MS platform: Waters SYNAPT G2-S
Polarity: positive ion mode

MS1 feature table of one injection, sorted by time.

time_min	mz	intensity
10.55	255.103	1.5e2
10.57	182.189	3.0e2
10.57	194.116	2.5e2
10.57	346.307	2.2e2
10.57	402.407	2.1e2
10.57	449.200	2.0e2
10.57	165.113	1.7e2
10.60	133.063	3.0e2
10.60	460.477	2.0e2
10.60	275.106	2.0e2
10.60	488.507	1.8e2
10.60	318.914	1.7e2
10.62	573.191	3.3e2
10.62	423.195	3.2e2
10.62	209.171	1.9e2
10.63	613.178	2.4e2
10.63	837.237	2.4e2
10.63	199.179	2.0e2
10.65	688.195	4.3e2
10.65	302.944	3.2e2
10.65	124.087	2.7e2
10.65	268.262	2.6e2
10.65	140.001	2.2e2
10.65	237.152	1.7e2
10.65	335.339	1.7e2
10.65	129.101	1.6e2
10.67	415.035	2.4e2
10.67	487.513	1.8e2
10.67	195.122	1.8e2
10.69	439.170	2.3e2
10.69	226.177	2.2e2
10.69	450.230	1.6e2
10.70	376.355	2.1e2
10.70	181.170	1.8e2
10.70	144.101	1.5e2
10.70	255.104	1.5e2
10.72	269.301	3.0e2
10.72	780.147	1.7e2
10.75	210.112	2.7e2
10.75	230.139	2.5e2
10.75	528.511	1.7e2
10.78	170.129	3.2e2
10.78	385.145	2.5e2
10.80	348.323	2.6e2
10.80	256.117	2.4e2
10.80	209.152	1.9e2
10.80	800.245	1.9e2
10.82	186.020	2.3e2
10.82	253.152	2.3e2
10.82	401.216	1.9e2
10.83	516.537	2.2e2
10.83	170.127	1.9e2
10.83	530.522	1.7e2
10.83	459.195	1.5e2
10.85	241.272	3.5e2
10.85	659.228	2.2e2
10.85	209.170	2.1e2
10.85	170.080	2.1e2
10.85	152.057	1.7e2
10.87	763.209	3.1e2
10.87	255.133	2.0e2
10.87	534.251	1.7e2
10.87	206.044	1.5e2
10.87	725.340	1.5e2
10.89	799.239	1.9e2
10.89	389.392	1.8e2
10.90	259.117	1.7e2
10.92	285.332	3.9e2
10.92	140.002	2.1e2
10.92	573.187	1.9e2
10.94	281.049	3.7e2
10.94	258.275	2.9e2
10.94	724.340	2.6e2
10.94	745.270	1.6e2
10.94	253.150	1.5e2
10.95	376.355	2.1e2
10.97	687.205	3.9e2
10.97	268.261	1.7e2
10.97	801.244	1.7e2
10.97	528.511	1.6e2
10.97	392.242	1.5e2
10.99	536.167	2.7e2
10.99	745.259	2.5e2
10.99	280.096	2.2e2
10.99	557.218	2.2e2
10.99	168.047	2.0e2
10.99	324.927	1.7e2
11.01	362.881	2.0e2
11.02	487.153	3.4e2
11.02	332.884	2.9e2
11.02	275.103	2.3e2
11.02	488.313	1.6e2
11.02	418.240	1.5e2
11.05	129.102	1.6e2
11.07	537.156	1.6e2
11.09	836.243	3.1e2
11.09	182.080	2.5e2
11.10	170.129	2.4e2
11.10	318.918	2.1e2
11.10	459.196	1.8e2
11.12	313.136	3.3e2
11.12	252.108	2.9e2
11.12	255.131	2.2e2
11.12	389.392	2.2e2
11.12	659.225	2.0e2
11.14	613.182	2.4e2
11.14	199.180	2.2e2
11.15	763.204	2.8e2
11.15	688.182	1.6e2
11.17	385.142	3.5e2
11.17	194.153	2.9e2
11.17	423.199	1.9e2
11.17	181.168	1.8e2
11.17	228.085	1.6e2
11.19	158.951	2.8e2
11.19	170.080	2.4e2
11.19	810.375	1.6e2
11.21	557.212	2.4e2
11.21	217.104	1.9e2
11.21	236.927	1.9e2
11.21	346.309	1.8e2
11.21	429.086	1.7e2
11.22	255.135	2.1e2
11.22	488.315	2.0e2
11.24	389.396	2.1e2
11.26	177.958	2.2e2
11.27	763.215	3.6e2
11.27	487.508	3.5e2
11.27	308.184	1.6e2
11.29	402.407	2.7e2
11.32	182.082	2.5e2
11.32	745.270	2.0e2
11.32	316.085	1.7e2
11.34	318.919	1.9e2
11.34	378.855	1.7e2
11.34	112.050	1.6e2
11.34	130.086	1.6e2
11.35	687.187	3.5e2
11.35	237.151	3.0e2
11.35	810.365	2.9e2
11.35	459.196	1.9e2
11.35	706.336	1.8e2
11.37	326.374	2.6e2
11.37	831.300	1.6e2
11.37	132.101	1.5e2
11.39	612.167	2.4e2
11.39	376.354	1.8e2
11.41	837.229	2.5e2
11.41	206.043	2.0e2
11.41	146.081	1.6e2
11.42	613.183	1.9e2
11.42	530.525	1.6e2
11.44	573.189	3.2e2
11.46	439.164	2.0e2
11.46	762.200	2.0e2
11.46	689.194	1.6e2
11.47	158.951	2.9e2
11.47	638.296	2.8e2
11.49	724.329	3.5e2
11.49	540.442	1.6e2
11.49	112.050	1.5e2
11.53	659.226	3.1e2
11.54	194.117	3.9e2
11.54	613.175	2.1e2
11.54	537.163	1.9e2
11.54	764.633	1.5e2
11.56	138.055	3.9e2
11.56	835.221	3.4e2
11.56	180.102	2.2e2
11.56	366.407	1.7e2
11.59	152.070	1.8e2
11.59	170.130	1.7e2
11.59	277.126	1.6e2
11.59	460.473	1.6e2
11.59	725.336	1.6e2
11.61	573.192	3.3e2
11.61	401.214	2.4e2
11.61	837.236	1.9e2
11.61	209.128	1.8e2
11.61	799.244	1.6e2
11.62	423.197	3.5e2
11.62	688.191	3.2e2
11.62	359.122	1.5e2
11.64	269.302	3.1e2
11.66	836.231	4.8e2
11.66	332.304	1.9e2
11.67	228.087	2.1e2
11.67	255.105	1.7e2
11.69	536.160	3.2e2
11.71	326.376	4.7e2
11.71	528.511	2.1e2
11.71	439.171	1.9e2
11.73	763.215	1.7e2
11.74	471.175	2.3e2
11.74	226.142	2.0e2
11.78	474.465	1.9e2
11.78	182.190	1.6e2
11.79	165.113	1.5e2
11.81	356.068	2.1e2
11.83	140.001	2.1e2
11.86	158.950	5.0e2
11.86	688.196	4.0e2
11.86	348.324	3.3e2
11.86	308.183	2.7e2
11.86	129.102	2.2e2
11.86	170.081	1.8e2
11.86	228.086	1.8e2
11.87	487.504	4.7e2
11.87	152.057	4.3e2
11.87	194.152	3.2e2
11.87	708.338	2.4e2
11.87	343.293	2.2e2
11.87	184.061	1.9e2
11.87	312.361	1.6e2
11.89	659.227	4.8e2
11.89	285.333	4.6e2
11.89	210.111	3.5e2
11.89	487.498	3.1e2
11.89	133.062	2.2e2
11.89	175.119	1.9e2
11.89	279.132	1.7e2
11.89	173.079	1.7e2
11.89	688.184	1.6e2
11.91	252.107	4.0e2
11.91	255.133	3.3e2
11.91	256.116	3.3e2
11.91	253.154	2.7e2
11.91	170.128	2.1e2
11.91	294.170	2.0e2
11.93	230.247	4.3e2
11.93	258.277	3.2e2
11.93	638.299	2.9e2
11.93	810.367	2.5e2
11.93	459.192	2.4e2
11.93	182.987	2.4e2
11.93	376.356	2.1e2
11.93	679.324	1.9e2
11.94	213.073	3.8e2
11.94	237.151	3.5e2
11.94	536.267	3.4e2
11.94	169.134	3.3e2
11.94	310.200	2.8e2
11.94	212.091	2.7e2
11.94	449.197	2.6e2
11.94	275.103	2.6e2
11.94	227.110	2.3e2
11.94	224.093	2.2e2
11.94	488.317	1.6e2
11.96	196.877	2.7e2
11.96	181.169	2.2e2
11.96	268.103	2.1e2
11.96	186.021	2.1e2
11.96	345.152	1.9e2
11.96	335.340	1.9e2
11.96	284.129	1.7e2
11.98	557.215	4.2e2
11.98	375.097	3.3e2
11.98	729.290	3.1e2
11.98	236.927	2.9e2
11.98	234.907	2.6e2
11.98	831.300	2.4e2
11.98	837.232	2.0e2
11.98	346.308	1.9e2
11.99	745.262	4.3e2
11.99	815.321	3.0e2
11.99	381.144	2.9e2
11.99	154.086	2.7e2
11.99	268.262	2.5e2
11.99	764.635	1.8e2
11.99	644.258	1.6e2
12.01	209.153	3.3e2
12.01	150.112	3.1e2
12.01	613.177	2.8e2
12.01	537.161	2.1e2
12.01	337.141	1.9e2
12.01	310.129	1.9e2
12.01	472.185	1.8e2
12.01	187.125	1.6e2
12.03	226.179	4.8e2
12.03	112.051	2.4e2
12.05	168.047	3.3e2
12.05	228.088	3.2e2
12.06	169.132	4.0e2
12.06	138.054	3.4e2
12.06	194.155	3.3e2
12.06	340.900	2.3e2
12.06	794.375	2.0e2
12.06	284.134	1.8e2
12.06	226.143	1.8e2
12.06	530.527	1.7e2
12.08	643.253	3.5e2
12.08	622.302	2.9e2
12.10	124.086	4.3e2
12.10	111.092	3.1e2
12.10	402.121	2.8e2
12.10	341.018	1.8e2
12.13	359.122	3.3e2
12.13	171.149	3.1e2
12.13	149.023	2.8e2
12.13	471.175	2.7e2
12.13	258.280	2.3e2
12.13	535.235	2.0e2
12.13	280.096	1.8e2
12.14	687.188	3.4e2
12.14	155.069	2.5e2
12.14	799.242	2.5e2
12.18	423.197	2.9e2
12.18	133.064	1.9e2
12.21	355.068	4.5e2
12.23	108.073	3.6e2
12.23	115.266	3.0e2
12.23	177.957	2.2e2
12.25	573.193	2.9e2
12.28	810.366	3.2e2
12.30	363.163	3.4e2
12.33	638.296	3.1e2
12.33	194.154	2.5e2
12.37	486.501	4.9e2
12.37	115.667	4.2e2
12.37	182.334	3.9e2
12.39	182.050	4.2e2
12.41	834.244	4.0e2
12.41	181.935	3.4e2
12.43	181.993	4.4e2
12.45	115.523	4.9e2
12.45	283.189	4.9e2
12.45	115.529	4.6e2
12.45	116.317	4.0e2
12.46	115.993	4.9e2
12.46	283.132	4.9e2
12.46	283.042	4.8e2
12.46	283.877	4.4e2
12.46	181.964	3.8e2
12.46	118.249	3.1e2
12.48	283.089	3.8e2
12.48	117.852	3.7e2
12.50	115.216	4.6e2
12.50	115.196	4.4e2
12.50	118.299	3.9e2
12.50	117.967	3.5e2
12.51	115.545	4.8e2
12.51	118.243	4.6e2
12.51	283.797	3.5e2
12.53	283.980	4.6e2
12.53	283.807	4.1e2
12.53	118.375	3.7e2
12.53	186.170	3.6e2
12.55	186.087	5.0e2
12.55	283.731	5.0e2
12.55	115.554	4.8e2
12.55	116.277	3.9e2
12.55	182.361	3.7e2
12.57	182.464	4.4e2
12.58	114.031	4.1e2
12.60	118.232	3.9e2
12.60	114.278	3.6e2
12.62	182.930	5.0e2
12.62	116.728	4.2e2
12.62	116.671	4.0e2
12.62	114.177	3.2e2
12.63	118.341	4.9e2
12.63	180.601	4.5e2
12.63	182.279	4.5e2
12.63	688.195	3.0e2
12.66	113.974	4.5e2
12.66	835.235	4.4e2
12.66	115.559	4.3e2
12.66	186.149	4.0e2
12.66	115.247	4.0e2
12.66	114.182	3.1e2
12.66	459.471	2.9e2
12.68	115.573	3.8e2
12.68	114.212	3.5e2
12.71	114.164	4.9e2
12.71	180.380	4.6e2
12.71	149.024	3.7e2
12.71	116.548	3.4e2
12.71	194.153	2.8e2
12.71	186.187	2.7e2
12.73	114.188	3.9e2
12.73	638.298	3.5e2
12.73	116.020	3.2e2
12.75	114.052	5.0e2
12.75	115.564	4.3e2
12.75	124.086	3.6e2
12.77	114.092	4.8e2
12.78	182.858	3.8e2
12.78	115.444	3.8e2
12.78	180.329	3.6e2
12.78	180.507	3.4e2
12.78	182.998	3.2e2
12.80	115.721	4.7e2
12.80	688.189	3.1e2
12.82	118.333	4.1e2
12.82	115.432	4.0e2
12.82	155.070	3.6e2
12.83	182.214	4.7e2
12.83	118.464	3.1e2
12.85	182.167	4.7e2
12.85	182.900	4.0e2
